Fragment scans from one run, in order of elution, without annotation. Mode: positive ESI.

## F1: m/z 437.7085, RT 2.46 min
70.0239;19%
93.0098;17%
110.0398;49%
116.0396;25%
127.0567;100%
128.0597;26%
155.0521;22%
167.0575;18%
183.0562;17%
186.1954;22%
193.0893;18%
195.0627;26%
244.1077;28%
253.1205;24%
380.2076;19%
381.1562;27%
398.1678;26%
409.7015;19%

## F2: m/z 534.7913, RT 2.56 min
110.0363;18%
126.0230;19%
127.0561;78%
128.0565;16%
155.0552;100%
167.0891;23%
195.0884;36%
224.1254;22%
244.1125;54%
252.1188;45%
253.1195;18%
349.1767;27%
360.6967;18%
361.6979;19%
380.2344;24%
409.7318;16%
457.7526;35%
477.2759;23%

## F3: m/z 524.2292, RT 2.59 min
84.0059;14%
110.0369;20%
129.0672;16%
133.0320;28%
136.0480;100%
157.0341;16%
163.0125;14%
231.0794;14%
244.1128;16%
246.1410;14%
248.0711;39%
249.1410;38%
251.0845;18%
277.1351;16%
279.0815;19%
313.1253;14%
380.2140;14%
451.2074;14%

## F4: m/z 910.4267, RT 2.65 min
155.0582;16%
186.0517;11%
222.0749;6%
266.0927;6%
331.1487;8%
350.1174;7%
380.1828;12%
433.1575;6%
580.2667;8%
581.2881;7%
632.2597;8%
650.2889;8%
667.2973;19%
669.3116;6%
720.2181;7%
854.3940;7%
906.0832;7%
910.4261;100%

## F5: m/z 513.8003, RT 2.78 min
84.0058;11%
129.0767;7%
136.0467;10%
172.0523;7%
215.1195;100%
216.1216;17%
229.1367;9%
236.0806;7%
268.3025;10%
283.1244;7%
368.9140;7%
371.6911;7%
393.8786;9%
400.1808;7%
413.2405;8%
465.2713;8%
472.2718;7%
513.7967;16%

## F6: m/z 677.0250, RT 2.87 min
86.0598;16%
102.0232;13%
127.0577;20%
136.0466;13%
169.0791;14%
195.0900;14%
226.1015;19%
244.1151;19%
252.1211;14%
263.1292;13%
299.1633;15%
347.6841;25%
350.1787;16%
389.1934;19%
394.7113;13%
396.2123;100%
396.7138;37%
514.7509;20%

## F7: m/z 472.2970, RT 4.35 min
120.0497;12%
134.0732;11%
149.0406;12%
149.1037;11%
166.0370;10%
169.9670;11%
177.0721;15%
184.0690;10%
187.1271;10%
193.1004;11%
217.1222;13%
284.9122;12%
301.1230;15%
320.1078;12%
395.0155;10%
401.2311;10%
416.2948;10%
472.2947;100%

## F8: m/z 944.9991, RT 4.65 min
136.0500;76%
138.0320;33%
142.8459;38%
149.0283;38%
183.9853;41%
221.0568;100%
222.0953;33%
365.2732;36%
366.1353;41%
366.2798;38%
543.7495;35%
544.2874;37%
547.3062;33%
576.3341;33%
761.0535;36%
816.4933;35%
913.6915;36%
944.9922;73%

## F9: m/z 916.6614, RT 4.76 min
120.0528;49%
129.0694;43%
132.0708;55%
133.0392;45%
168.0157;45%
169.1102;45%
201.0999;47%
204.0597;49%
259.0986;43%
370.6764;44%
413.3151;51%
414.2917;62%
432.3041;57%
450.3204;100%
451.3070;69%
472.2959;64%
472.3390;49%
529.9827;41%

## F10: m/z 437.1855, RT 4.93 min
51.9700;11%
80.0096;12%
84.0040;13%
92.0190;9%
118.8890;13%
120.0583;9%
192.7855;11%
193.0326;12%
199.0412;10%
245.1436;10%
265.0136;9%
265.1140;12%
275.1020;10%
277.0112;11%
303.1030;11%
308.8478;9%
379.1603;9%
437.1870;100%

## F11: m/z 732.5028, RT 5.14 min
48.9572;4%
106.0533;6%
129.0355;4%
157.9697;5%
184.0496;57%
211.1264;5%
300.2773;5%
300.9886;4%
316.3075;100%
316.3783;4%
317.3132;24%
318.2878;51%
319.2948;20%
357.9274;5%
437.1838;21%
438.1918;6%
439.1857;5%
508.4849;4%

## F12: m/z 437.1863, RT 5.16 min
130.9736;3%
137.1085;3%
138.0555;2%
140.1190;2%
154.9801;2%
159.0527;2%
184.0528;3%
197.1858;3%
259.0856;3%
303.1079;12%
304.1176;4%
321.2006;3%
336.9923;2%
337.0836;2%
341.2317;3%
393.2867;3%
402.0876;2%
437.1840;100%

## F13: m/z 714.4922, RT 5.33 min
107.0468;10%
151.0474;11%
173.1022;10%
183.0911;10%
184.0500;26%
215.0851;11%
253.2531;11%
267.1544;10%
282.2651;100%
283.2647;39%
303.1860;10%
337.0909;10%
411.9659;10%
437.1849;11%
457.2211;11%
483.2429;13%
542.3220;13%
669.1976;9%

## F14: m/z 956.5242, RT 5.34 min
136.0466;10%
184.0485;11%
186.0726;6%
341.1471;5%
361.2634;5%
437.1735;5%
482.3156;23%
483.2432;23%
484.2435;13%
485.2400;5%
520.3623;5%
542.3174;100%
543.3199;29%
544.2545;10%
544.3253;7%
545.3351;5%
675.1553;5%
721.4075;5%

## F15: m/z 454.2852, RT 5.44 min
81.0322;11%
89.0257;9%
97.0633;8%
109.0725;12%
121.0670;10%
137.1062;8%
168.9988;9%
214.1471;8%
257.2342;11%
258.2350;17%
275.2392;10%
282.2625;19%
311.2430;11%
313.2599;100%
314.2618;18%
316.2919;8%
366.9955;9%
438.7855;8%

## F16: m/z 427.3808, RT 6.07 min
85.0609;5%
104.0781;5%
105.0379;5%
137.0666;5%
154.9816;5%
176.0364;5%
208.1497;5%
212.0546;5%
248.2193;5%
253.0885;5%
253.1264;5%
309.2618;18%
310.2686;9%
324.3135;100%
325.3160;39%
325.3730;5%
326.3351;5%
425.4463;9%

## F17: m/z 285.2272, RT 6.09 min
81.0304;99%
83.0461;78%
91.0144;83%
109.0641;53%
146.0554;60%
181.0842;100%
188.0609;81%
203.0638;59%
226.2295;56%
239.1111;78%
268.2565;41%
270.2595;51%
271.0936;53%
283.0760;44%

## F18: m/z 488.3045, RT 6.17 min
93.1153;12%
120.9302;13%
122.0347;12%
140.0531;12%
145.9712;15%
176.9682;65%
194.9820;22%
226.2346;22%
274.1004;10%
300.2162;11%
308.2470;10%
360.2741;12%
366.2988;11%
412.6520;11%
435.7674;15%
445.2625;100%
446.2553;31%
459.5595;10%

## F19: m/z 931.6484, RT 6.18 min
270.2997;31%
271.3006;10%
327.3185;4%
392.2810;6%
423.2822;8%
448.3062;5%
449.3144;4%
466.3223;100%
466.4022;6%
467.3268;27%
468.3279;6%
510.2866;11%
511.2971;5%
546.3442;6%
626.1977;4%
628.2336;5%
663.4586;5%
664.4490;9%

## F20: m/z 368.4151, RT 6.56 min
93.0349;4%
95.0504;4%
105.0383;6%
106.0514;3%
109.0706;5%
145.0768;11%
147.0926;12%
159.0965;4%
161.1066;4%
173.1129;5%
215.1642;4%
255.1903;4%
259.1436;4%
259.2205;4%
292.2920;5%
324.3122;6%
325.3153;4%
368.4137;100%

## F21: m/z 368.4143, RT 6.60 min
80.0294;5%
81.0306;6%
102.0595;5%
105.0352;6%
109.0686;6%
110.0719;6%
127.9695;6%
135.0894;10%
146.0821;6%
147.0886;7%
149.1088;7%
175.1266;10%
215.1293;6%
215.1566;5%
233.2030;9%
324.3141;11%
366.3987;7%
368.4150;100%

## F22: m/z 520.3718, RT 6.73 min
85.0673;7%
95.0489;10%
154.9834;23%
189.0879;6%
298.3389;8%
307.3093;7%
341.2982;8%
348.3518;100%
349.2291;7%
349.3530;41%
350.3571;9%
366.3633;23%
367.3713;7%
368.3669;8%
446.3329;16%
503.3644;8%
518.5549;8%
520.3703;11%

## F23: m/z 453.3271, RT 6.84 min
80.9339;11%
85.0610;14%
88.0364;12%
109.0726;13%
115.9373;11%
116.0379;13%
148.9970;13%
154.9877;14%
187.0124;100%
188.0125;21%
189.0250;12%
196.0959;13%
205.0295;16%
214.2365;18%
270.2747;11%
315.0701;14%
451.2579;13%
453.3230;17%

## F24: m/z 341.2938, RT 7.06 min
107.0509;52%
109.0705;74%
114.0585;52%
119.0734;48%
175.0355;52%
211.0599;46%
228.0903;65%
262.9851;70%
281.0962;54%
284.2749;100%
296.1313;58%
296.3160;38%
297.1378;59%
301.1506;49%
306.3096;43%
338.0443;82%
338.1466;62%
341.2905;42%

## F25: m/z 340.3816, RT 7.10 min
105.0013;6%
111.0838;6%
147.0134;4%
173.0840;4%
184.8630;5%
227.1101;4%
240.0992;4%
246.1596;7%
256.1151;6%
266.1478;5%
268.2764;5%
279.1365;4%
294.7099;3%
296.1320;17%
320.3179;4%
338.3288;5%
340.3813;100%

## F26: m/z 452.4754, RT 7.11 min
88.0359;3%
101.0353;4%
144.1250;4%
187.0139;5%
200.1820;11%
210.1943;3%
228.2108;13%
229.2194;4%
230.2368;3%
238.0059;3%
256.2496;3%
284.2824;6%
298.2975;4%
298.7887;3%
315.7938;5%
339.3725;3%
341.3567;4%
452.4742;100%

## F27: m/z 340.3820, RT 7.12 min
81.0376;11%
85.0664;10%
91.0183;7%
124.9040;6%
134.9736;12%
147.0664;10%
159.0562;7%
168.8697;8%
237.2244;8%
247.1243;10%
254.0986;8%
264.2477;6%
295.1674;8%
296.1383;15%
297.1380;7%
298.1567;7%
338.3295;12%
340.3818;100%

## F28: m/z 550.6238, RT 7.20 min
80.0096;7%
111.0879;8%
135.0857;7%
138.0297;7%
164.1211;7%
184.0932;8%
211.0828;7%
257.2487;7%
268.2798;7%
282.2571;13%
282.3005;7%
283.2477;7%
298.3315;11%
311.2736;7%
353.3046;8%
531.4887;7%
548.6024;9%
550.6243;100%

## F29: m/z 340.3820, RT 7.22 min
160.0760;7%
237.0960;6%
240.2067;6%
252.0715;6%
256.8858;5%
264.2572;7%
268.2831;8%
272.2444;9%
273.1538;5%
284.7716;3%
291.9590;5%
296.1404;11%
297.1486;11%
302.1143;5%
324.3549;5%
337.7925;8%
338.3335;4%
340.3824;100%

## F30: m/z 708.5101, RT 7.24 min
184.0512;100%
185.0524;12%
340.2816;11%
439.1934;11%
495.2601;49%
496.2673;23%
528.4614;14%
551.3252;79%
552.3306;29%
607.3892;75%
607.4755;12%
607.6260;11%
608.3935;45%
663.4511;93%
664.4590;27%
665.4587;34%
686.4360;13%
705.5112;16%

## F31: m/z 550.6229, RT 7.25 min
85.0628;15%
86.0709;13%
95.0517;12%
135.0860;14%
219.1514;21%
229.1160;12%
234.0993;13%
240.2596;12%
264.2474;14%
270.2601;26%
270.3072;15%
298.3251;15%
349.2439;13%
368.2920;13%
508.5348;21%
534.5613;27%
548.5565;14%
550.6232;100%

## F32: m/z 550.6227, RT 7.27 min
109.0675;9%
139.0807;8%
210.1252;8%
215.1027;8%
251.0308;8%
264.2473;24%
270.2609;12%
270.3089;10%
286.2562;9%
298.3101;9%
309.1066;8%
363.1648;15%
383.1188;9%
419.2245;11%
508.5433;14%
547.3578;8%
548.3117;15%
550.6247;100%

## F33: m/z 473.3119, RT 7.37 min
173.0118;3%
249.0505;40%
250.0538;9%
305.1164;73%
306.1193;12%
307.1222;3%
361.1821;100%
362.1837;24%
363.1837;5%
417.2469;14%

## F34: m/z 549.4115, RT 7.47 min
85.0627;21%
89.0255;46%
125.1040;20%
133.0547;64%
146.0625;26%
177.0890;100%
188.0828;25%
199.0776;21%
199.1000;25%
221.1188;29%
237.0864;20%
254.2371;20%
267.2741;22%
276.1449;20%
282.2605;22%
341.3307;29%
351.1817;20%
547.3198;20%

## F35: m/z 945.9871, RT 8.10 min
87.0014;10%
197.1021;10%
201.0941;10%
217.0754;10%
268.9410;13%
281.0795;10%
326.7687;10%
336.1281;10%
484.2467;10%
593.9291;9%
643.9996;10%
760.2811;11%
765.7667;10%
778.7210;17%
832.4444;10%
943.7332;10%
943.9928;100%
944.1431;10%

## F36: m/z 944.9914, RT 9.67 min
132.9565;77%
162.0288;79%
215.1084;79%
299.0359;84%
384.0413;81%
435.0085;76%
502.9055;68%
631.0145;63%
700.9922;84%
703.9217;63%
723.9888;77%
726.0174;89%
729.8200;76%
735.4536;66%
796.9548;73%
815.7521;64%
880.7352;100%
924.9205;71%

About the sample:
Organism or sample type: Homo sapiens
Instrument: maXis
Preparation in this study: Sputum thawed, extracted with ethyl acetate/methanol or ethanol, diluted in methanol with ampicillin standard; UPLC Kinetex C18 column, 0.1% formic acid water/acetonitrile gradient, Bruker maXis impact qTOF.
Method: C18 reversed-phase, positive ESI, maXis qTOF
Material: sputum
Project: Cross Sectional CF Sputum Samples
Keywords: cystic fibrosis, sputum
